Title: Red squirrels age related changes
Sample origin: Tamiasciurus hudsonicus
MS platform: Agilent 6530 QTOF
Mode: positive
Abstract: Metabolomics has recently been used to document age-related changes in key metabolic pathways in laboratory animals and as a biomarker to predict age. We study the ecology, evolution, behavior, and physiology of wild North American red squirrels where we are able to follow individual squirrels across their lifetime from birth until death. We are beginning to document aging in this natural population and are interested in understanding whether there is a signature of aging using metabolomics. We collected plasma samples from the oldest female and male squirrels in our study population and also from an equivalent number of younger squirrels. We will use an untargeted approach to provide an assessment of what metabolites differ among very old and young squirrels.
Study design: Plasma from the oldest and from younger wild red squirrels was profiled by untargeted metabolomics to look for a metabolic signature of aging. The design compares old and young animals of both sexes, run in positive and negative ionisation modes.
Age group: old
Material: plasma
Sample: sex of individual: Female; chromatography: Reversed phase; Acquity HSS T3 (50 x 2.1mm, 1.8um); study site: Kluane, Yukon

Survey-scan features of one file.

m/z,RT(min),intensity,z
446.230,6.83,3.1e3,1
243.134,6.83,3.0e3,-
134.040,6.88,2.7e3,-
216.063,6.89,2.6e3,-
143.070,6.90,6.5e3,-
273.182,6.92,8.1e3,-
255.128,6.97,6.1e3,1
167.014,6.97,3.4e3,-
216.064,7.02,6.2e3,-
194.117,7.04,2.7e3,-
194.081,7.04,2.7e3,-
158.999,7.09,2.9e3,-
215.133,7.13,5.2e3,-
183.079,7.16,1.4e4,2
365.156,7.16,5.5e3,1
297.139,7.19,8.7e3,1
159.001,7.24,2.7e3,-
209.116,7.32,8.7e3,1
132.102,7.33,3.6e3,-
174.113,7.34,8.3e3,-
196.095,7.34,8.2e3,-
216.160,7.34,5.0e3,1
128.107,7.35,3.6e3,-
156.102,7.36,2.7e3,-
215.126,7.44,9.2e3,1
128.071,7.46,3.8e3,-
181.086,7.50,3.0e3,-
311.128,7.56,5.1e3,1
182.565,7.56,3.4e3,-
283.134,7.56,1.6e4,1
329.139,7.56,1.0e4,-
223.094,7.56,6.0e3,-
228.062,7.56,3.1e3,-
206.081,7.57,4.4e3,-
215.126,7.60,4.6e3,-
149.004,7.62,2.6e3,-
167.016,7.63,3.6e3,-
249.110,7.65,3.3e3,-
149.036,7.66,2.7e3,-
167.071,7.67,1.2e4,1
389.218,7.68,2.6e3,1
411.200,7.69,4.8e3,1
377.146,7.75,5.4e3,1
181.084,7.80,3.3e3,-
147.058,7.81,1.5e4,1
146.062,7.81,5.7e3,-
170.118,7.87,5.8e3,-
208.098,7.88,7.5e3,-
210.110,7.88,7.1e3,-
188.128,7.88,3.4e3,-
230.080,7.89,5.5e3,-
239.092,7.90,5.2e3,1
227.090,7.91,1.0e4,1
187.097,7.91,3.6e3,-
500.272,7.97,2.8e3,1
319.078,8.01,6.2e3,1
239.092,8.05,2.7e3,-
205.091,8.06,1.2e4,2
409.181,8.06,5.0e3,1
128.107,8.09,4.5e3,-
247.108,8.11,1.4e4,1
269.091,8.11,7.4e3,1
194.117,8.13,3.4e3,-
143.960,8.24,2.6e3,-
923.013,8.27,2.9e3,1
251.104,8.31,1.0e4,1
275.078,8.31,4.7e3,1
273.085,8.32,5.6e3,-
184.994,8.33,2.6e3,-
185.115,8.37,9.6e3,1
344.207,8.37,3.5e3,-
204.123,8.41,3.0e3,-
169.122,8.45,4.5e3,-
239.095,8.45,4.0e3,-
353.157,8.46,5.9e3,-
209.116,8.46,2.9e3,-
199.098,8.46,2.8e3,-
157.086,8.47,9.4e3,-
175.097,8.47,2.8e3,-
184.993,8.56,2.7e3,-
130.065,8.60,4.1e3,-
198.053,8.61,6.7e3,-
544.196,8.62,4.6e3,1
563.211,8.62,2.6e3,1
355.173,8.62,3.8e3,1
134.071,8.63,9.4e3,-
431.104,8.63,5.2e3,-
234.079,8.64,9.2e3,2
203.079,8.64,5.3e3,2
301.145,8.65,7.2e3,-
885.334,8.66,5.9e3,2
221.133,8.66,3.7e3,-
255.127,8.66,2.7e3,-
299.165,8.67,1.2e4,1
385.107,8.67,7.9e3,1
297.149,8.67,7.3e3,1
347.152,8.67,6.8e3,1
237.127,8.67,5.1e3,1
747.211,8.67,4.8e3,1
737.255,8.67,4.8e3,1
221.131,8.67,4.5e3,1
675.280,8.67,3.6e3,1
720.252,8.67,3.1e3,2
473.117,8.67,2.8e3,1
271.084,8.67,5.9e3,-
447.076,8.67,4.0e3,-
483.123,8.67,3.2e3,1
386.637,8.68,7.6e3,2
213.566,8.68,3.6e3,-
741.245,8.69,2.8e3,-
773.232,8.70,4.1e3,1
212.091,8.71,1.5e4,-
427.091,8.71,8.4e3,1
269.140,8.73,4.0e3,-
213.107,8.73,3.6e3,-
411.201,8.74,4.2e3,-
211.096,8.74,4.1e3,-
515.187,8.74,3.2e3,1
181.086,8.74,2.8e3,-
225.111,8.75,4.4e3,1
228.064,8.76,4.4e3,-
357.154,8.76,4.1e3,-
181.083,8.76,2.7e3,-
134.071,8.77,8.4e3,-
206.082,8.77,3.5e3,-
131.050,8.77,3.2e3,-
313.110,8.80,2.6e3,-
185.115,8.81,3.1e3,-
335.091,8.81,2.7e3,1
256.191,8.82,1.1e4,1
227.106,8.87,6.6e3,2
453.209,8.87,2.7e3,1
238.108,8.91,3.0e3,-
241.106,8.92,3.8e3,1
183.099,9.07,7.3e3,-
143.107,9.07,4.9e3,1
125.096,9.07,4.5e3,-
349.165,9.07,3.9e3,1
429.109,9.07,2.7e3,-
345.172,9.07,2.7e3,-
719.304,9.08,9.4e3,1
241.158,9.08,7.3e3,1
235.087,9.08,6.9e3,2
205.568,9.08,3.3e3,2
192.067,9.17,3.2e3,-
217.155,9.17,2.7e3,-
353.158,9.22,3.6e3,1
184.997,9.25,2.6e3,-
184.995,9.40,3.1e3,-
427.197,9.43,2.6e3,1
212.092,9.44,9.8e3,1
311.083,9.44,3.3e3,-
149.003,9.48,2.9e3,-
249.118,9.57,5.8e3,2
181.085,9.58,3.2e3,-
298.202,9.58,2.9e3,1
237.112,9.62,2.7e3,-
211.096,9.67,2.6e3,-
244.191,9.72,8.1e3,1
232.097,9.77,2.6e3,1
215.138,9.81,3.1e3,-
269.147,9.81,2.8e3,-
335.183,9.87,6.9e3,1
184.995,9.90,3.4e3,-
195.101,9.93,4.3e3,-
186.149,10.04,2.7e3,1
199.129,10.07,6.3e3,1
116.029,10.09,3.2e3,-
267.124,10.14,4.0e3,1
199.095,10.16,3.1e3,-
208.132,10.21,4.0e3,-
271.132,10.22,4.1e3,2
107.070,10.23,5.1e3,-
89.060,10.23,3.9e3,-
197.079,10.28,7.2e3,-
220.137,10.28,3.4e3,-
184.992,10.30,3.4e3,-
195.100,10.31,6.2e3,-
207.159,10.39,5.1e3,1
184.995,10.39,3.3e3,-
131.107,10.39,2.8e3,-
164.107,10.42,9.2e3,1
186.089,10.42,5.7e3,-
195.101,10.47,2.6e3,-
191.061,10.52,3.5e3,-
207.158,10.53,4.5e3,-
229.141,10.54,1.6e4,1
353.158,10.57,5.3e3,-
285.134,10.57,3.1e3,-
184.993,10.58,3.4e3,-
149.006,10.59,2.8e3,-
190.087,10.61,3.7e3,-
227.126,10.65,3.6e3,-
250.147,10.73,7.0e3,-
304.123,10.74,5.4e3,-
186.149,10.75,8.3e3,-
286.111,10.75,5.2e3,-
547.333,10.79,1.3e4,1
296.153,10.79,1.3e4,2
293.144,10.79,3.3e3,-
